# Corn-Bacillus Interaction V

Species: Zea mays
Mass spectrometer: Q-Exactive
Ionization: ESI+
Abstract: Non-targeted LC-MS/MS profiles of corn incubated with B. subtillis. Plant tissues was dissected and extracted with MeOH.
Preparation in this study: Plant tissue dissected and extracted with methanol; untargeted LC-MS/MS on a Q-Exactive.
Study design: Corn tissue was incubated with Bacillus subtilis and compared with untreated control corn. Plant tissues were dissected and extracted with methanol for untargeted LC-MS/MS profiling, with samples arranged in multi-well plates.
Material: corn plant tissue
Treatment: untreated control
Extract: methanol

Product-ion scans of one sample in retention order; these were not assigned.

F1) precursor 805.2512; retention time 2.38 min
strong (>30%): 166.0501 196.0606
medium (5-30%): 153.0548 167.0535 181.0370 194.0450 197.0640 224.0556 225.0626 226.0713
weak (<5%): 123.0442 137.0473 138.0551 195.0507 256.0817 447.3468

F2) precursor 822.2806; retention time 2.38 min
strong (>30%): 166.0501 196.0606 224.0556
medium (5-30%): 153.0547 181.0371 194.0450 197.0639 225.0622 226.0713 256.0816
weak (<5%): 137.0473 238.0710 257.0851 447.3466

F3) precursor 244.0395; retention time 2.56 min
strong (>30%): 198.0076
medium (5-30%): 86.0966 166.0501 179.9970 199.0110 216.0183

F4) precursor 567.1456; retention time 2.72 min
strong (>30%): 138.0550 166.0500
medium (5-30%): 110.0602 127.0391 167.0540 177.0331 194.0451
weak (<5%): 85.0295 121.0663 122.0613 123.0456 130.0516 140.0702 163.0410 184.0761 195.0511 206.1207

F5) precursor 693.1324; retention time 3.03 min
strong (>30%): 385.0236 401.0167 403.0334
medium (5-30%): 85.0292 185.0443 188.0940 386.0290 389.0237 402.0260 404.0443 407.0342 421.0502 441.0542 451.0334 469.0440 483.0697 487.0627 517.2471

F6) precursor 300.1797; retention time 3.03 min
strong (>30%): 81.0701 147.1169 165.1276 193.1225 212.1645 222.1491 226.1804 240.1596 250.1438 251.1469 254.1751 268.1540 282.1690 283.0829
medium (5-30%): 105.0700 121.1009 133.1013 175.1143

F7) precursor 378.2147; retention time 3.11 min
strong (>30%): 136.0618
medium (5-30%): 81.0337 121.0649 193.1221 213.1269 336.1204 337.1240 362.2709
weak (<5%): 85.0294 97.0657 137.0671 164.0706 181.1246

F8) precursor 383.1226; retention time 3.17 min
strong (>30%): 117.0910 175.1330
medium (5-30%): 115.0754 121.0647 186.0525 188.0320 233.1743 351.0957 367.2693
weak (<5%): 81.0706 85.0290 91.0551 95.0863 99.0814 101.0971 251.1891 289.1458

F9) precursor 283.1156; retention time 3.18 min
strong (>30%): 147.0441 252.1594 266.1748
medium (5-30%): 81.0701 121.0648 136.0756 138.0915 206.1540 229.0750 234.1489 238.1834 250.1440 256.1946 264.1591 265.1638 266.1487 267.1791 283.1198

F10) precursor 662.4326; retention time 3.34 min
strong (>30%): 117.0911 175.1332
medium (5-30%): 85.0293 115.0768 118.0952 121.0650 233.1749 390.1359 447.3597 483.3633
weak (<5%): 81.0707 140.0702 145.0506 176.1381 234.1823 251.1882 437.2592 484.3619

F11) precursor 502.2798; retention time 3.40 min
strong (>30%): 276.1569
medium (5-30%): 85.0293 121.0662 140.0707 203.1825 216.1634 249.1137 277.1601 502.2851
weak (<5%): 184.0747

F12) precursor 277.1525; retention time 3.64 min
strong (>30%): 250.1414 277.1522
medium (5-30%): 99.0805 113.0600 141.0930 201.1122 251.1446 259.1203
weak (<5%): 80.9481 81.0708 140.0729 141.0752 149.0238 260.1248

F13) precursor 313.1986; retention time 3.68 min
strong (>30%): 313.1980
medium (5-30%): 193.1226 250.1436 264.1592 271.1516 282.1696
weak (<5%): 84.9606 119.0867 121.0649 133.1028 192.9133 232.1367 248.9009 251.1499 264.1329 265.1629 272.1596 283.1737

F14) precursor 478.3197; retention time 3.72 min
strong (>30%): 121.0649 322.2014
medium (5-30%): 122.0683 184.1335 202.1440 323.2046 460.3058 461.3100 478.3208
weak (<5%): 81.0709 93.0709 304.1959 322.1654

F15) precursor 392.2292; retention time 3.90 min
strong (>30%): 149.0236 238.1415
medium (5-30%): 121.0651 150.0270 164.0730 167.0360
weak (<5%): 179.1065

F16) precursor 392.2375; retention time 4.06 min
strong (>30%): 149.0236 392.2409
medium (5-30%): 150.0289
weak (<5%): 105.0710 121.0664 167.0364 333.2097

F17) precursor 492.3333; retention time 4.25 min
strong (>30%): 121.0649 336.2169
medium (5-30%): 122.0683 184.1338 216.1598 337.2202 434.2157 474.3210 492.3330
weak (<5%): 93.0699 318.2070

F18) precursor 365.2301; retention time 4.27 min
strong (>30%): 365.2303
weak (<5%): 81.0708 93.0709 95.0865 121.0664 145.1030 162.1282 163.1335 237.1516 275.2048 289.1838 290.2224 293.2152 304.1523 305.1379 305.1614 325.1009 348.2230

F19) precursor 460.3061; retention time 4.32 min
strong (>30%): 121.0649 208.1335
medium (5-30%): 105.0701 122.0682 209.1369 219.1746 288.1956 306.2062 320.2222 444.3117 460.3025
weak (<5%): 93.0700 136.0619 349.2385

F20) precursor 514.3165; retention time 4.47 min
strong (>30%): 358.1993
medium (5-30%): 359.2027 377.2306 514.3134
weak (<5%): 113.0001

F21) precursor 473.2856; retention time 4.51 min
strong (>30%): 148.9976 347.2197
medium (5-30%): 121.0648 318.2056 348.2231
weak (<5%): 81.0709 188.1461 336.2230 347.1791 360.2242 386.1928 414.3077 442.3034

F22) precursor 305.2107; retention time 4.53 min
strong (>30%): 79.0544 81.0701 91.0542 93.0699 95.0856 97.1014 105.0700 107.0856 113.0597 119.0857 123.0805 125.0962 135.0805 145.1014 159.0804 275.2006 289.1794 305.2089

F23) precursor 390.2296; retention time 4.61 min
strong (>30%): 149.0236 390.2267
medium (5-30%): 121.0648 331.1580 349.1695 350.1724 367.1835
weak (<5%): 150.0269 167.0342 193.1224 267.0915 269.1063 311.0849 330.1733 334.1449 358.2019 367.1398 385.1612

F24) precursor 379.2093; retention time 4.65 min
strong (>30%): 219.0995
medium (5-30%): 135.0419 220.1028 331.1873
weak (<5%): 105.0711 207.0997 269.1793 293.1426 347.1902

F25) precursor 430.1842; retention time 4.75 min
strong (>30%): 133.0650 430.1837
medium (5-30%): 269.1061 349.1692 367.1794
weak (<5%): 107.0868 119.0868 129.0564 134.0687 151.0777 267.0930 279.1260 285.1005 363.2216 398.2776

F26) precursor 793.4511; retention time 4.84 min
strong (>30%): 437.1938
medium (5-30%): 379.2460 438.1971
weak (<5%): 380.2491 439.1999

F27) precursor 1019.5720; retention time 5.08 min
strong (>30%): 537.3037 538.3070
medium (5-30%): 195.0031 335.2581 505.2544
weak (<5%): 311.2575 539.3085

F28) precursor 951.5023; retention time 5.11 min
strong (>30%): 195.0030 469.2329 505.2539
medium (5-30%): 134.9819 176.9924 311.2576 312.2610 313.2731 335.2580 413.2068 470.2363 487.2428 506.2574 507.2662
weak (<5%): 81.0701 83.0858 95.0856 357.2410

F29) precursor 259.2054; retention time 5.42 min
strong (>30%): 105.0700 117.0699 119.0856 131.0856 133.1012 145.1013 147.1169 159.1169 161.1327 171.1169 173.1327 185.1326 241.1952
medium (5-30%): 91.0544 95.0856 143.0856 157.1013 199.1483

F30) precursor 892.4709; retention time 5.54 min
strong (>30%): 892.4659
medium (5-30%): 81.0701 91.0543 93.0700 105.0700 119.0856 131.0856 143.0857 145.1014 157.1034 169.1012 209.1329 292.2058 335.2734 338.2116 395.2952 469.2303 832.4456

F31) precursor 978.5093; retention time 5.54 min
strong (>30%): 91.0543 131.0856 157.1012 364.2275 421.3100 978.5009
medium (5-30%): 81.0701 93.0700 105.0699 117.0699 119.0856 129.0699 143.0857 145.1015 169.1013 183.1171 361.2889 481.3325

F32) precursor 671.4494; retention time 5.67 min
strong (>30%): 260.1643 288.1592 306.1694 324.1804 366.1913 671.4467
medium (5-30%): 242.1541 243.1371 261.1478 268.1176 270.1487 279.1581 307.1743 325.1840 328.1388 422.2538 440.2646 612.4108

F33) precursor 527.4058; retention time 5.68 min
strong (>30%): 184.0606 238.1074
medium (5-30%): 138.0549 156.0656 202.0709 210.1124 236.1281 239.1109 242.1022 254.1385 256.1182 268.1172 296.1850 312.1796 314.1954 368.2432 370.2595
weak (<5%): 310.2004

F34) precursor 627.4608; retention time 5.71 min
strong (>30%): 308.1486
medium (5-30%): 75.0443 216.1385 234.1489 244.1331 262.1435 272.1278 280.1541 290.1382 309.1526 326.1595
weak (<5%): 174.1278 217.1223 218.1540 245.1371 291.1422 447.3468 585.2713

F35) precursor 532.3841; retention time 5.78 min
strong (>30%): 213.0758
medium (5-30%): 121.0648 139.0753 149.0598 167.0704 177.0547 185.0808 195.0653 214.0791 269.1381
weak (<5%): 123.0804 169.0860 270.1414 343.2118

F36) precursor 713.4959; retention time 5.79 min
strong (>30%): 288.1590 292.1539 306.1694 334.1646 352.1757 408.2381
medium (5-30%): 242.1539 243.1375 260.1642 270.1486 289.1664 293.1594 316.1542 335.1681 353.1800 390.2272 409.2413 464.3008

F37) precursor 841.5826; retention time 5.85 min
strong (>30%): 406.1863
medium (5-30%): 268.1693 286.1795 296.1639 314.1746 315.1839 324.1593 332.1852 342.1704 343.1759 360.1810 370.1651 378.1910 388.1758 389.1796 407.1898 462.2487 480.2596

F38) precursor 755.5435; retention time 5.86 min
strong (>30%): 288.1590 316.1541 334.1647 362.1600 380.1707 436.2328
medium (5-30%): 242.1539 244.1695 270.1485 272.1640 274.1437 290.1746 298.1429 306.1699 344.1493 363.1634 381.1736 447.3464

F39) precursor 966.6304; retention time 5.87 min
strong (>30%): 259.1691
medium (5-30%): 203.1066 260.1724
weak (<5%): 219.1745

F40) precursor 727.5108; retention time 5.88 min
strong (>30%): 306.1694 324.1804 366.1913
medium (5-30%): 214.1590 215.1436 233.1536 242.1540 243.1375 260.1643 261.1481 270.1486 279.1583 288.1590 307.1734 325.1847 367.1949 384.2021
weak (<5%): 289.1638

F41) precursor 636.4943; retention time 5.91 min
strong (>30%): 289.1905 317.1857 335.1962
medium (5-30%): 205.1700 219.1493 223.1443 244.1694 251.1388 262.1797 271.1801 290.1941 318.1891 336.1995 577.4584
weak (<5%): 85.0284 216.1748 307.2011 353.2077

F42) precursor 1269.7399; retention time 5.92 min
strong (>30%): 607.2916 608.2947
medium (5-30%): 547.2703 548.2733
weak (<5%): 461.2321 609.2975

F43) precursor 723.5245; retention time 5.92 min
strong (>30%): 277.1543 361.2123 362.2156
medium (5-30%): 249.1595 278.1626 288.1951 295.1647 305.1488 315.2061 337.1754 343.2016 344.2049 363.2183 379.2230 491.3483 551.3700 663.4943 664.4980

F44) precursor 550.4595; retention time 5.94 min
strong (>30%): 219.1858 263.1752 291.1700 309.1802
medium (5-30%): 164.1071 190.1589 202.1592 217.1704 218.1542 220.1892 222.1130 235.1803 236.1644 246.1484 264.1588 264.1799 292.1747 310.1852

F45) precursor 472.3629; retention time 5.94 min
strong (>30%): 153.0546 155.0702 171.0652
medium (5-30%): 125.0597 127.0753 135.0440 154.0580 169.0861 172.0686 173.0810 195.0651 197.0808 283.1899 447.3464
weak (<5%): 81.0700 167.0702 229.1263 285.2053

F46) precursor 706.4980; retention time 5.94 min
strong (>30%): 439.2034 495.2659 551.3286 607.3917 663.4540
medium (5-30%): 117.0912 308.1489 327.0775 383.1408 384.1449 440.2070 496.2696 552.3315 608.3949 664.4570
weak (<5%): 89.0607 495.1959 577.5142

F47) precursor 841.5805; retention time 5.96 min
strong (>30%): 388.1754 406.1861
medium (5-30%): 268.1688 296.1636 314.1743 324.1592 332.1856 342.1699 343.1738 360.1808 364.1761 370.1656 378.1914 389.1802 407.1899 462.2493 463.2489 536.3225

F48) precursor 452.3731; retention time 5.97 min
strong (>30%): 413.2663
medium (5-30%): 136.1122 182.1178 189.0161 210.1158 228.1232 301.1402
weak (<5%): 171.0059

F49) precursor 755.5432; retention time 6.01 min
strong (>30%): 302.1378 316.1542 320.1490 334.1645 338.1598 362.1599 380.1703 436.2327
medium (5-30%): 276.1591 288.1589 292.1538 298.1429 344.1490 352.1757 363.1633 381.1733 394.2238 696.5044

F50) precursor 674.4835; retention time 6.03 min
strong (>30%): 193.0859 195.1015 221.0809 239.0913 257.1017 313.1638
medium (5-30%): 165.0910 175.0754 211.0965 217.0862 222.0841 240.0947 258.1051 263.0913 314.1671 319.1535 369.2274 447.3464

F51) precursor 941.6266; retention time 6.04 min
strong (>30%): 340.1910 358.2015 386.1961 404.2069 422.2173 464.2280
medium (5-30%): 294.1845 312.1949 322.1796 350.1754 368.1856 387.2005 405.2106 423.2202 446.2162 460.2676 465.2301 520.2882

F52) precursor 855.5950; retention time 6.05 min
strong (>30%): 314.1744 332.1853 360.1808 378.1912
medium (5-30%): 268.1693 286.1795 296.1639 305.1737 315.1812 324.1594 342.1701 361.1845 379.1948 396.2018 420.2015 434.2541 452.2645 494.2751

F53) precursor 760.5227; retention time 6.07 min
strong (>30%): 247.0964 265.1067 283.1171
medium (5-30%): 117.0924 121.0661 184.0733 201.0910 219.1019 221.1208 237.1159 248.1045 266.1102 284.1207 295.1849 325.1275 339.1802 387.1919 447.3548

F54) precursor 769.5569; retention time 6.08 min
strong (>30%): 288.1588 334.1645 352.1755 408.2379
medium (5-30%): 242.1538 243.1374 260.1641 261.1478 270.1483 289.1659 298.1429 306.1693 316.1539 335.1678 353.1789 390.2277 409.2413
weak (<5%): 307.1772

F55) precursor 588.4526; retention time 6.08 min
strong (>30%): 213.0758
medium (5-30%): 123.0804 139.0753 167.0703 185.0808 195.0652 214.0791 269.1380 275.2001
weak (<5%): 121.0648 149.0598 169.0860 177.0547 287.1483 399.2740

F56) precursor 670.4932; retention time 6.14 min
strong (>30%): 164.0706 182.0812 208.1333 210.0761 228.0868 238.1438 250.1436 266.1383 284.1487 294.1330 326.1596 396.2747 456.2957 610.4681 611.4722
medium (5-30%): 136.0758 251.1471 340.2120

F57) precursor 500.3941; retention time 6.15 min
strong (>30%): 167.0340
medium (5-30%): 125.0234 168.0374 185.0445 241.1072 259.1175
weak (<5%): 169.0502 447.3460

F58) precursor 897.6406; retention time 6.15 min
strong (>30%): 406.1863
medium (5-30%): 296.1641 314.1746 324.1594 332.1857 342.1702 343.1760 360.1807 370.1651 388.1757 389.1801 407.1898 424.1967
weak (<5%): 81.0701 286.1801 378.1910 599.5051 600.5079

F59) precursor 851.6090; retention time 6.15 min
strong (>30%): 303.1702 321.1813 331.1646 341.2223 349.1758 369.2175 387.2282 415.2231 416.2263 433.2335 434.2370 791.5781 792.5810
medium (5-30%): 285.1601 375.1190 405.2400 507.3068 619.4330

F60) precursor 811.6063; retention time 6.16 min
strong (>30%): 288.1590 316.1542 362.1600 380.1706
medium (5-30%): 242.1541 243.1370 244.1693 270.1486 272.1641 274.1436 290.1746 298.1431 317.1591 318.1695 334.1648 344.1496 363.1635 381.1740
